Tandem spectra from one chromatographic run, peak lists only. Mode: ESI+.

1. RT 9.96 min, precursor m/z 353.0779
230.132;100
230.095;50
231.137;47
124.087;32
304.891;30
329.842;23
148.077;23
213.085;22
116.991;21
299.861;20
220.934;20
216.011;17
329.154;17
351.181;16
329.173;14
238.954;13
351.234;12
201.944;12
296.152;11
312.990;11
289.941;11
315.184;11
271.176;10

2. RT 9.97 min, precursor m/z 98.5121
87.004;100
88.004;45
91.943;44
90.949;42

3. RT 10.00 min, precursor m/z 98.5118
87.008;100
77.989;30

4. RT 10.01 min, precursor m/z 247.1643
124.085;100
125.093;16
165.109;13
226.899;9
197.012;9
89.023;8
206.143;8
192.920;7
148.075;7
160.993;7
226.876;7
148.092;7
189.060;6
189.109;5
190.118;5
186.904;5
210.921;5
149.073;5
222.926;5
240.888;5

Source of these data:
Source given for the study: environmental samples
Mass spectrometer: maXis
Study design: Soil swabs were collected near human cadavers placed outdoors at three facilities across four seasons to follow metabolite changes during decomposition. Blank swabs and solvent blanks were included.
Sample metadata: treatment: cadaver decomposition; material: soil swab near human cadaver; method: reverse phase C18, positive ESI, maXis II; setting: temperate forest facility
Dataset: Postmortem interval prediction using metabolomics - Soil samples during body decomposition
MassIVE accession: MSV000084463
